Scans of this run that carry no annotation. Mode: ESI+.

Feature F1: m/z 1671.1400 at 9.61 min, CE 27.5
184.074:999,185.077:41,125.000:38,784.588:22,785.591:14

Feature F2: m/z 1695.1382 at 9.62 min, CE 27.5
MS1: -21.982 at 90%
184.074:999,808.591:38,125.000:37,623.506:19,146.982:17,624.503:14

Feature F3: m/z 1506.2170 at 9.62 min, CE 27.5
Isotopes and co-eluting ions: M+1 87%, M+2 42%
184.074:999,753.616:43,125.000:31,198.089:17,185.078:13

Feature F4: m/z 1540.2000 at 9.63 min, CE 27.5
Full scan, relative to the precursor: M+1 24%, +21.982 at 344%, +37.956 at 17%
184.074:999,185.077:140,186.078:45,125.000:40,198.089:16

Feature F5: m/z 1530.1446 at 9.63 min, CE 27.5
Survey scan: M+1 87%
184.074:999,125.000:34,784.588:19,746.572:18,198.089:15

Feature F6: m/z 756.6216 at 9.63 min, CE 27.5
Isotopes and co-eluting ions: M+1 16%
184.074:999,185.077:334,186.078:295,86.097:50,187.082:26,60.081:16,
125.000:13,91.949:11,91.955:11,104.107:10

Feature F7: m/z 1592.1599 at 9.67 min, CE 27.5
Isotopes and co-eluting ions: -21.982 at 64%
184.074:999,125.000:28,784.587:23,808.592:17,198.090:16

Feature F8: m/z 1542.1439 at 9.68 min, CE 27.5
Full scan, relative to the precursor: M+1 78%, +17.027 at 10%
184.074:999,125.000:28,758.572:22,784.589:19,198.089:14,185.078:12

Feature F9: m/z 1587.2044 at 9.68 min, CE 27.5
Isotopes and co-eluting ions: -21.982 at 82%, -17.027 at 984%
184.074:999,185.077:49,125.000:26,198.090:20,834.611:17,835.610:15,
753.626:14

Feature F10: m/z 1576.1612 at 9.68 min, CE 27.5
184.074:999,125.000:23,185.077:22,198.089:15,1563.270:11,766.577:10,
810.614:10

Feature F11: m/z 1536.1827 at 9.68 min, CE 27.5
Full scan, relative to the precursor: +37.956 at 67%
184.074:999,125.000:29,784.577:27,752.605:18,198.090:16

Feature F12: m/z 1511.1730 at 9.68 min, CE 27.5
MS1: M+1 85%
184.074:999,125.000:27,758.570:21,198.090:19,815.721:13,225.710:12,
666.894:12,285.703:11,223.079:11,229.949:10

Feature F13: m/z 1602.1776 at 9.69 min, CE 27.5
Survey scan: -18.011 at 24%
184.074:999,185.077:34,125.000:28,198.090:20,1017.915:16,184.098:16,
1211.753:15,508.066:13,402.085:13,298.321:12

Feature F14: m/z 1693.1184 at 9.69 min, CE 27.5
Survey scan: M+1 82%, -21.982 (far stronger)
623.502:999,747.497:441,146.982:323,806.569:316,601.521:261,184.074:165,
1339.955:70,900.785:62,1061.917:61,576.282:59

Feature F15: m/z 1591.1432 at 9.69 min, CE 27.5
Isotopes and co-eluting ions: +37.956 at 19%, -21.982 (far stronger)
184.074:999,623.500:73,624.506:58,146.982:56,185.078:49,747.501:39,
806.572:32,125.000:28,198.089:25,748.499:24

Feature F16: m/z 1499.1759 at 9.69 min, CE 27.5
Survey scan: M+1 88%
184.074:999,125.000:34,746.566:28,1290.792:18,523.451:16,264.273:15

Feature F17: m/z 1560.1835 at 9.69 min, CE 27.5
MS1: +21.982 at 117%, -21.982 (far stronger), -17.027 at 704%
184.074:999,185.076:67,1005.269:34,146.982:30,778.169:26,1289.662:24,
596.036:22,125.000:21,419.753:17,309.502:17

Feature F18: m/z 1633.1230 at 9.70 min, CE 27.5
184.074:999,899.968:35,625.803:32,567.725:30,125.000:27,420.522:26,
488.850:26,259.771:26,302.531:26,308.415:24

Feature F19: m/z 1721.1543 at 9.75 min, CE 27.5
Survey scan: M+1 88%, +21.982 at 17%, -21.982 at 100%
184.074:999,650.522:106,649.521:83,146.982:65,834.604:48,773.513:35,
774.513:35,125.000:34,861.114:27,833.578:27

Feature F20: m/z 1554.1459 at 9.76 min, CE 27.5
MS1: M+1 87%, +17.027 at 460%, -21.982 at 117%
184.074:999,623.503:48,185.077:41,146.982:29,758.574:29,1464.569:28,
1540.193:24,754.894:22,125.000:21,364.940:20

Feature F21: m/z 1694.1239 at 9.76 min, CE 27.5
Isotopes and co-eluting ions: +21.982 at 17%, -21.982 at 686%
623.502:999,624.505:420,184.074:416,146.982:413,747.493:320,748.491:237,
806.563:230,601.526:188,807.582:152,602.529:113

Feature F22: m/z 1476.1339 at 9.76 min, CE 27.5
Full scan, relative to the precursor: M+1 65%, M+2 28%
184.074:999,784.573:30,390.681:29,1229.589:26,211.785:24,379.999:24,
184.927:22

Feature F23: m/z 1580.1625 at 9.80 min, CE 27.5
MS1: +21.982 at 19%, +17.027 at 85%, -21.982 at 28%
184.074:999,198.089:31,125.000:27,146.982:23,623.506:19,796.585:16,
528.350:16,784.598:16,747.492:13,808.587:10

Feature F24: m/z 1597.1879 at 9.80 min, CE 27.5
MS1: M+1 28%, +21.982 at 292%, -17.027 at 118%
184.074:999,185.077:143,186.078:47,125.000:39,198.090:23,146.982:22,
623.511:20,806.574:12,624.509:11,811.606:11

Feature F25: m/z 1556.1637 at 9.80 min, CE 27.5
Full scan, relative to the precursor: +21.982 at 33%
184.074:999,125.000:23,198.089:19,784.594:18,772.591:18,624.513:11

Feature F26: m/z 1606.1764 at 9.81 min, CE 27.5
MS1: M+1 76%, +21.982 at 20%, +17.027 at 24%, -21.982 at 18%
184.074:999,125.000:35,146.982:33,198.090:28,623.506:25,185.077:21,
649.518:21,650.528:17,624.507:16,796.589:14

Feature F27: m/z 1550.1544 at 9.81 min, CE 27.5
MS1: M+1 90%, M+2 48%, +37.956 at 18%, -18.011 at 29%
184.074:999,125.000:34,275.817:20,762.081:20,405.951:18,185.077:18,
310.730:17,226.794:15,177.037:14,198.090:14

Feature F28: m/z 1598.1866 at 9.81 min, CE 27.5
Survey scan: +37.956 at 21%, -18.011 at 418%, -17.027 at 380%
184.074:999,185.078:166,623.506:90,146.982:86,186.078:71,198.089:55,
806.571:50,773.524:38,748.511:38,747.494:37

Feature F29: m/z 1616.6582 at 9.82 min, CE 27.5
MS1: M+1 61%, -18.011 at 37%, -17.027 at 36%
184.074:999,649.518:853,623.502:849,146.982:663,747.493:327,773.512:316,
806.568:284,832.584:250,624.503:168,627.536:144

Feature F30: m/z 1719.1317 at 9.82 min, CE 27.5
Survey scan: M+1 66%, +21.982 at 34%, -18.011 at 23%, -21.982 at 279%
649.514:999,146.981:585,773.510:555,832.588:363,184.074:310,647.500:286,
627.538:221,330.194:212,1039.309:200,625.090:191

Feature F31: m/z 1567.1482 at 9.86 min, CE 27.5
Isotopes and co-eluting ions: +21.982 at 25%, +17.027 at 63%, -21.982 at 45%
184.074:999,185.077:58,146.982:35,507.213:31,125.000:29,1106.526:26,
625.516:26,1083.865:26,914.983:24,398.072:20

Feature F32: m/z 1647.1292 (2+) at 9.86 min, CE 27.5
784.587:999,623.506:441,806.567:371,2283.549:286,833.586:277,2372.674:270,
747.496:268,2277.076:268,2276.321:266,1082.668:244

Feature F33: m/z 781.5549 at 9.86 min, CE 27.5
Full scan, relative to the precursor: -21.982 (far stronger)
146.982:999,184.074:834,598.489:532,86.097:306,576.506:150,722.482:93,
597.487:84,147.987:65,91.955:63,91.949:62

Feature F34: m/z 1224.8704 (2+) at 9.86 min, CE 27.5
649.517:999,623.500:661,832.586:510,773.517:489,747.494:440,650.526:353,
806.580:329,624.508:290,833.595:233,748.503:183

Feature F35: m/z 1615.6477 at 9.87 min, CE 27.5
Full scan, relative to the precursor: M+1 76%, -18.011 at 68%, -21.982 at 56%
623.504:999,146.982:795,184.074:714,647.499:602,649.519:439,747.500:436,
624.506:376,648.504:358,806.572:270,771.495:203

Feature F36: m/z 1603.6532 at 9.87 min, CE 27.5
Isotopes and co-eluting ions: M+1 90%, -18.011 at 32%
184.074:999,623.503:704,146.982:577,636.506:286,747.489:284,624.506:282,
635.505:282,806.568:209,649.521:199,807.574:137

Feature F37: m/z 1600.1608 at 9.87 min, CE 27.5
184.074:999,146.982:270,623.501:239,773.520:171,1425.639:147,776.075:139,
624.508:126,1359.364:123,750.504:121,507.300:119

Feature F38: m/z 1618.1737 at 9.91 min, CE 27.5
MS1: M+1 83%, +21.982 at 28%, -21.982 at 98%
184.074:999,146.982:100,623.503:93,624.504:84,650.522:71,649.521:59,
125.000:39,748.504:35,747.502:34,198.090:29

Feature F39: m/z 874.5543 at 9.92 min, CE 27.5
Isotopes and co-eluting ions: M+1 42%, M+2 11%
623.503:999,146.982:777,86.097:369,747.496:363,806.570:232,601.521:197,
91.954:89,91.948:61,491.252:55,313.273:44

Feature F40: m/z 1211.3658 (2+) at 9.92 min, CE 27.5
623.503:999,806.569:562,649.519:508,747.497:478,624.503:360,773.514:318,
832.588:296,807.574:229,748.500:152,601.518:136

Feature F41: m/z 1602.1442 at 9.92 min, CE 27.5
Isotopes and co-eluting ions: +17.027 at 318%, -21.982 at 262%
184.074:999,623.503:695,146.982:527,635.504:485,647.508:183,747.506:170,
601.520:141,507.113:133,403.800:128,433.740:126

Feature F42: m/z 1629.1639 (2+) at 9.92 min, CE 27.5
623.505:999,649.520:868,773.515:601,832.585:597,747.491:522,833.599:454,
635.506:426,806.572:423,625.519:389,650.527:389

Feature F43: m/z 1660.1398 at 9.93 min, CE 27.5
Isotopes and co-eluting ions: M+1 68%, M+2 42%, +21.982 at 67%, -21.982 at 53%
184.074:999,623.504:271,146.982:211,1467.378:165,1115.437:144,649.515:141,
624.500:134,546.317:132,345.476:128,254.267:112

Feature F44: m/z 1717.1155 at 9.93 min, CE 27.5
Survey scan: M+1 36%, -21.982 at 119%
146.982:999,649.527:946,624.508:587,623.511:564,835.797:551,727.376:522,
681.739:519,764.347:513,298.237:457,355.445:455

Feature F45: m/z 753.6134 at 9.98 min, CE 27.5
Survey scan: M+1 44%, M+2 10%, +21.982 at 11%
184.074:999,86.097:35,125.001:12

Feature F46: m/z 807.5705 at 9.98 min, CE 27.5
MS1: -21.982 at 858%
184.074:999,146.982:466,624.506:318,86.097:211,602.521:47,623.504:42,
748.504:41,147.985:21,91.951:21,125.000:18

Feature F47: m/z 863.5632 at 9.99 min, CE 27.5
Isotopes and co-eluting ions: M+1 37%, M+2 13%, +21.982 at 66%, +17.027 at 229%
184.074:999,185.078:364,603.536:325,91.954:303,186.078:302,146.982:289,
91.948:274,773.401:152,279.751:147,309.279:147

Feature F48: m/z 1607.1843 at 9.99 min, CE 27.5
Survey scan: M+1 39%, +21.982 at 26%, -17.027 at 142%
184.074:999,146.982:104,1436.056:68,578.003:65,505.590:63,580.339:56,
303.075:46,140.215:44,128.233:32

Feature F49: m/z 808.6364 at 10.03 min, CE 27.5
184.074:999,86.097:48,146.982:19,125.000:15,625.508:13

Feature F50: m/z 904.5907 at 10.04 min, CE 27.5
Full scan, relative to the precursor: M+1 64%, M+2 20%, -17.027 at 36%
91.954:999,603.407:376,407.732:337,119.030:315,289.071:311,62.942:277

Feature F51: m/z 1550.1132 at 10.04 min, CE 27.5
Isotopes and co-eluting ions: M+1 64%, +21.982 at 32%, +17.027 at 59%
184.074:999,146.982:92,823.872:47,400.897:44,341.562:42,778.902:42,
494.662:41,676.506:40,585.562:40,379.993:36

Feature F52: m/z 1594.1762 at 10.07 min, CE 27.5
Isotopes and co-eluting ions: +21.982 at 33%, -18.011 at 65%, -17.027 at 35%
184.074:999,623.506:38,125.000:37,146.982:35,784.587:31,810.607:28,
731.508:26,185.077:25,1258.483:21,394.908:18

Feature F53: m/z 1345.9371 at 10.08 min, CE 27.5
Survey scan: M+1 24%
552.334:999,608.397:969,609.399:795,553.337:714,496.270:656,551.329:540,
495.267:410,497.276:398,607.395:349,664.458:297

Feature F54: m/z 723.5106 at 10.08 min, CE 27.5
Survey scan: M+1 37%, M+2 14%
495.268:999,551.330:779,607.393:353,439.205:160,663.456:65,55.029:60,
60.056:18,383.141:18,57.070:17,91.949:13

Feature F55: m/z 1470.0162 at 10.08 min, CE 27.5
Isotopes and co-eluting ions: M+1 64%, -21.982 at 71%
623.503:999,624.507:751,146.982:679,747.491:338,748.503:246,806.572:229,
184.075:180,807.564:170,601.518:146,602.523:67

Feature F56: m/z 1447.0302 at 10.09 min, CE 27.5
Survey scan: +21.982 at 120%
184.074:999,125.000:37,784.583:19,827.808:19,737.572:19,649.833:19,
141.031:15,181.832:15,110.071:14

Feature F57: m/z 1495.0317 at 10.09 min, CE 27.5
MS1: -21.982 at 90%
184.074:999,649.515:502,146.982:485,650.522:382,773.508:194,774.501:140,
832.577:123,586.968:104,115.097:74,300.119:73

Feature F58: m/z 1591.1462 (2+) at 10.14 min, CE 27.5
623.503:999,806.570:655,747.496:530,624.506:514,807.573:447,748.499:309,
601.521:98,313.275:44,602.524:42,491.255:23

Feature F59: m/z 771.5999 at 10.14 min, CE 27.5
184.074:999,185.078:278,186.078:201,86.097:49,187.081:29,91.950:16,
125.000:16,104.107:15,60.081:14

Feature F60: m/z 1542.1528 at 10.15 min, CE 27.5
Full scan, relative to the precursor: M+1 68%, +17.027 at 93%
184.074:999,185.078:26,125.001:25,784.585:23,198.090:17,758.574:15,
447.281:11,1476.066:10

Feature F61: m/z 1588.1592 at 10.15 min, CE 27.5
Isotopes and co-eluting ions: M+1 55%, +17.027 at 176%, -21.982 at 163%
184.074:999,623.506:194,146.982:142,624.509:117,757.520:65,528.347:58,
806.567:54,198.089:54,747.493:53,633.516:44

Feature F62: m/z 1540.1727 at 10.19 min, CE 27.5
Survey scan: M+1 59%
184.074:999,185.078:35,543.352:32,1136.316:32,623.496:32,661.607:32,
492.490:31,125.000:28,789.524:27,178.887:25

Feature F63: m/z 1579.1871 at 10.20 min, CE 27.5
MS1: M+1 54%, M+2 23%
184.074:999,185.077:49,623.503:43,125.000:30,198.090:23,747.497:21,
806.572:20,146.982:15,784.589:14,624.506:13

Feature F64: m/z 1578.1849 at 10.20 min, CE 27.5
184.074:999,623.502:34,125.000:29,794.604:24,198.090:20,146.983:14,
784.587:14,611.496:13

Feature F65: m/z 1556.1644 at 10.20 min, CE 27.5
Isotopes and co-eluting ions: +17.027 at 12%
184.074:999,125.000:28,772.587:26,784.590:19,198.090:15,185.077:13

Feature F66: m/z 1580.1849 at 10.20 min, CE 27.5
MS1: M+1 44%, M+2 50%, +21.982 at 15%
184.074:999,623.503:111,185.078:84,747.496:47,624.508:44,806.568:36,
146.982:35,125.000:32,198.090:26,784.589:21

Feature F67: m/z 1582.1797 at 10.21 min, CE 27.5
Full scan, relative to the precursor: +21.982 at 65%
184.074:999,623.502:60,185.077:46,125.000:28,198.090:23,624.509:23,
146.982:22,186.079:18,747.501:16,731.508:12

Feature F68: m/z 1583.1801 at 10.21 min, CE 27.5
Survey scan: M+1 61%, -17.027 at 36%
184.074:999,623.505:99,185.077:66,747.497:42,624.507:41,146.982:38,
198.090:32,806.562:31,125.000:26,731.512:22

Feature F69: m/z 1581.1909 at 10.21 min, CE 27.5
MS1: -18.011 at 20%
184.074:999,185.077:128,623.504:97,624.506:79,747.498:44,125.000:39,
146.982:36,806.569:35,748.501:30,198.091:27

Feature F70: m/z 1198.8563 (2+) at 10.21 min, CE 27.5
623.503:999,747.496:509,806.570:480,624.506:321,807.575:182,748.498:160,
601.521:98,313.275:64,491.258:30,198.090:21

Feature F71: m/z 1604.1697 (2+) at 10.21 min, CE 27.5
623.503:999,806.569:766,747.495:580,624.506:385,649.518:348,807.575:335,
748.499:281,832.585:232,773.513:183,650.520:158

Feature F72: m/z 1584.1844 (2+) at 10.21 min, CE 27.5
623.503:999,806.568:835,747.495:617,624.509:333,807.569:271,748.501:189,
799.605:154,757.517:137,811.607:124,731.498:121

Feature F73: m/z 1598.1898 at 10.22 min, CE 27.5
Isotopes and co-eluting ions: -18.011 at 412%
184.074:999,185.077:178,623.504:171,186.079:87,146.982:68,624.507:63,
198.089:47,747.496:46,806.569:44,649.522:41

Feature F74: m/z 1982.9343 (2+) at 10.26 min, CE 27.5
806.570:999,623.503:879,747.496:605,807.574:286,624.507:272,748.503:202,
601.518:105,313.274:53,808.578:45,1590.167:42

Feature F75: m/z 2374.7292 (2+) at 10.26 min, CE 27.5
806.571:999,623.503:808,747.496:580,807.578:167,624.508:155,748.500:119,
1590.135:82,601.522:69,784.584:60,1591.135:56

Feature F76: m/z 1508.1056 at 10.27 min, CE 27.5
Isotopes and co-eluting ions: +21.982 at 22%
184.074:999,185.077:59,125.001:25,360.599:14,364.587:12,329.166:12,
134.815:11,112.918:10

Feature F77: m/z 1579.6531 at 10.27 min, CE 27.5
184.074:999,623.503:79,185.077:64,125.000:34,146.982:26,806.566:25,
747.491:24,198.089:23,624.511:15,785.600:14

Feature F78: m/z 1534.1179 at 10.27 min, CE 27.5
184.074:999,784.578:34,125.000:34,507.659:27,184.098:17,507.729:17,
1446.803:17,185.079:15,454.255:14,357.266:14

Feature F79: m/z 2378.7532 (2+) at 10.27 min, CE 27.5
784.587:999,806.568:680,623.506:512,747.498:484,785.594:402,624.509:394,
807.575:250,810.603:248,808.587:240,834.606:210

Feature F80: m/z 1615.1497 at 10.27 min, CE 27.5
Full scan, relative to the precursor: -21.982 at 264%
623.504:999,747.499:452,806.568:348,673.522:307,146.982:298,184.073:281,
797.507:131,1594.215:85,649.516:77,566.905:69

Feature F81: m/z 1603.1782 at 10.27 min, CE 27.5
184.074:999,623.502:300,649.520:109,146.982:101,806.571:95,747.497:60,
185.077:46,673.516:35,125.000:34,624.504:32

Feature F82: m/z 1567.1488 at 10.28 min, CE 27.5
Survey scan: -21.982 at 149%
184.074:999,784.595:39,146.982:26,623.508:25,185.077:25,624.507:23,
125.000:22,198.088:16,498.169:13,249.064:11

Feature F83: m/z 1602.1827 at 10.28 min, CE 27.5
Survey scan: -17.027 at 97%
184.074:999,673.514:40,1554.060:34,146.982:33,623.512:33,809.661:32,
506.133:31,1015.352:29,757.527:28,624.515:27

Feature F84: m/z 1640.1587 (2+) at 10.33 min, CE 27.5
673.519:999,623.503:803,797.512:654,856.587:572,806.570:561,747.497:407,
651.541:90,601.524:52,806.714:40,2714.308:36

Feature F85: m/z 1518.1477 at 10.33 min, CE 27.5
184.074:999,185.077:55,125.000:33,785.582:14,198.090:14,735.568:12,
784.577:11

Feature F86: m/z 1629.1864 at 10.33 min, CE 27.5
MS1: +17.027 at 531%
184.074:999,673.518:212,623.502:200,146.982:146,649.519:110,797.513:97,
674.525:84,747.495:84,624.501:72,856.594:59

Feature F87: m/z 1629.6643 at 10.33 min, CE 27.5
184.074:999,673.519:146,146.982:138,623.503:122,674.520:70,624.503:62,
649.523:61,797.514:56,185.077:51,747.497:49

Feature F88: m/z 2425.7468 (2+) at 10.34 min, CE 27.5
806.569:999,623.503:964,673.518:952,856.586:786,797.514:665,747.495:631,
807.577:470,649.515:439,857.591:390,832.588:378

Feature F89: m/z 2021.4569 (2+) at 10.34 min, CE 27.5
623.503:999,806.569:941,856.583:859,673.520:855,797.512:689,649.519:559,
747.495:543,832.586:490,807.568:475,857.594:465

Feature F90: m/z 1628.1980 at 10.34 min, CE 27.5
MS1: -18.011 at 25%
184.074:999,673.520:187,146.982:87,649.523:78,623.507:71,797.518:48,
198.090:47,856.584:41,507.544:41,1601.324:39

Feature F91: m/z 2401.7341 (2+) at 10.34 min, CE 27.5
623.504:999,806.569:875,673.517:728,747.496:657,649.521:612,797.503:607,
856.586:582,756.555:545,624.510:495,807.579:489

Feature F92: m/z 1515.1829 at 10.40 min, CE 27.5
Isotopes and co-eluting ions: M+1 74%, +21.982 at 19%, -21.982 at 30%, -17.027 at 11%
184.074:999,125.001:33,146.983:25,694.516:22,784.584:18,570.522:15,
198.089:14,571.530:12,424.887:11,139.536:10

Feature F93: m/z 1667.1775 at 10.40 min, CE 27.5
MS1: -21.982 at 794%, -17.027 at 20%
673.519:999,649.518:689,184.074:531,146.982:455,674.522:402,650.523:394,
797.511:340,773.515:246,856.587:210,832.587:177

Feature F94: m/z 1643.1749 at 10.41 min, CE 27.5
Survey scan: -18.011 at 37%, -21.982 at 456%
184.074:999,674.518:209,673.520:208,649.520:203,146.982:194,650.524:145,
623.502:85,675.534:73,624.504:68,198.089:63

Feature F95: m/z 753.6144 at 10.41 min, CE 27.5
184.074:999,570.524:469,86.097:168,694.517:155,146.982:123,91.951:14,
104.107:12,530.528:12,548.542:12,125.000:11

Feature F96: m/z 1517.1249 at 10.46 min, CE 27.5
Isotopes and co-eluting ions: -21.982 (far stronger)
184.074:999,146.982:371,599.501:154,573.486:101,600.502:73,697.475:73,
782.565:70,723.491:66,574.489:65,756.543:60

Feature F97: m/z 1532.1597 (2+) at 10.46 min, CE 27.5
782.570:999,599.503:647,723.495:600,760.585:465,783.574:462,577.521:278,
600.508:259,761.593:223,504.346:197,724.502:188

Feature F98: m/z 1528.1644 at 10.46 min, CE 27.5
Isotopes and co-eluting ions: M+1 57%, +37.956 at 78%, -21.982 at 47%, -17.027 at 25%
184.074:999,146.982:56,599.500:34,570.522:32,198.089:29,125.000:28,
782.563:22,286.408:19,768.589:19,841.888:19

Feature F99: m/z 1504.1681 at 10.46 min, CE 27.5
184.074:999,744.590:23,125.000:21,198.089:21,104.108:19,792.064:12,
755.499:11,376.214:11,497.769:11,351.948:10

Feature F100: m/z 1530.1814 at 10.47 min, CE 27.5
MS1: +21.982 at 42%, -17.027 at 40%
184.074:999,146.982:78,599.503:59,782.565:36,125.000:32,185.078:30,
577.520:22,723.488:22,600.503:21,198.090:19

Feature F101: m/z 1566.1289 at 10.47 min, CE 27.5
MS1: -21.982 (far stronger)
184.074:999,623.503:268,146.982:193,599.509:171,782.576:164,747.503:123,
723.500:99,577.526:80,806.587:78,185.079:55

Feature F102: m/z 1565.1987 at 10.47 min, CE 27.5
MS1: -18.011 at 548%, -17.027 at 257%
184.074:999,615.293:59,234.993:48,146.982:44,203.603:42,213.326:41,
126.914:33,113.720:24

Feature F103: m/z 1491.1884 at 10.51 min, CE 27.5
184.074:999,125.000:28,104.107:17,760.584:17,198.090:13

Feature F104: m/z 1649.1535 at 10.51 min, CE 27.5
184.074:999,760.590:65,125.000:36,1264.327:19,1143.734:18,1560.235:17,
1384.035:17,1503.809:16,416.454:15,697.231:15

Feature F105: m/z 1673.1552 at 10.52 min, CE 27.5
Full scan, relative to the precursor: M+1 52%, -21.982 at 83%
184.074:999,507.463:63,1597.840:57,507.547:45,762.620:44,367.949:44,
453.093:43,376.087:43,507.395:41,744.745:40

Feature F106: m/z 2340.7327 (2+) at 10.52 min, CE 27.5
782.569:999,723.495:508,783.572:479,599.504:326,724.498:211,856.589:190,
673.517:124,2003.531:124,784.579:122,644.934:114

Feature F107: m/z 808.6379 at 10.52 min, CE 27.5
184.074:999,146.982:110,86.097:72,91.951:59,625.520:45,185.078:32,
603.534:17,749.502:10,125.000:10

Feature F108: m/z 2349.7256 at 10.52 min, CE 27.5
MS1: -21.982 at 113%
184.074:999,1805.526:109,1065.087:104,185.077:101,761.586:96,452.268:89,
534.872:84,397.384:76,295.224:69,304.360:66

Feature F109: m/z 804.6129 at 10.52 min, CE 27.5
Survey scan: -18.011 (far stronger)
184.074:999,91.952:393,736.750:40,767.153:37,777.296:37,628.241:35,
459.418:33,123.976:29,108.067:29,125.045:28

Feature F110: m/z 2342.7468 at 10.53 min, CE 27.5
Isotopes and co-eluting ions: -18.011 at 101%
184.074:999,782.575:252,1848.783:179,2189.451:160,723.497:158,1523.611:153,
783.578:151,1534.206:146,600.509:145,401.385:109

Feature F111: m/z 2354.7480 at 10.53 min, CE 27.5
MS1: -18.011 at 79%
184.074:999,760.595:100,1026.308:79,839.827:72,254.163:50,199.512:44,
227.731:42,185.078:37,176.048:34,193.812:33

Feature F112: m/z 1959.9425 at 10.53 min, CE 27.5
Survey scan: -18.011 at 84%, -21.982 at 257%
184.073:999,1640.284:719,146.982:698,1223.864:685,782.573:679,599.504:562,
1065.409:539,343.635:441,187.837:423,242.629:406

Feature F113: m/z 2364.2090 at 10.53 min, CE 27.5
184.074:999,1070.745:468,1206.849:444,421.468:430,414.085:396,438.324:376,
211.238:337,219.677:333,242.927:329,162.186:272

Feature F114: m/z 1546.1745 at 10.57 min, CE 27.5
184.074:999,125.000:27,760.587:26,786.604:26,198.090:19

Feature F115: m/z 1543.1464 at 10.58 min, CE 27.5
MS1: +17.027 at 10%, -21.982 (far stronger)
146.982:999,599.503:835,600.506:490,723.496:470,782.570:465,783.572:384,
184.074:333,724.500:325,577.520:298,578.523:168

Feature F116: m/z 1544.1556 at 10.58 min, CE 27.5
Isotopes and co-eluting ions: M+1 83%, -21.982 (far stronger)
184.074:999,146.982:175,600.507:142,599.503:128,783.571:79,724.499:77,
782.570:76,723.497:66,784.579:59,577.521:46

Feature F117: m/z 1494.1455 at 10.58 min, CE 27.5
184.074:999,734.571:26,125.000:23,760.588:22,198.090:19,104.107:12

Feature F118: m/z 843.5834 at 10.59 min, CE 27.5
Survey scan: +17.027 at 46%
91.953:999,220.131:360,312.232:351,250.965:310,596.312:281,177.983:276,
105.037:273

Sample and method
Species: Mus musculus
Instrument: Thermo Q Exactive Orbitrap
Material: blood plasma
Treatment: dimethyl fumarate
Medium: linoleic acid-enriched diet
This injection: diet: LA; sample source: Plasma; chromatography: Reversed phase; Thermo Acclaim C30 (150 x 2.1mm,3um)
Project: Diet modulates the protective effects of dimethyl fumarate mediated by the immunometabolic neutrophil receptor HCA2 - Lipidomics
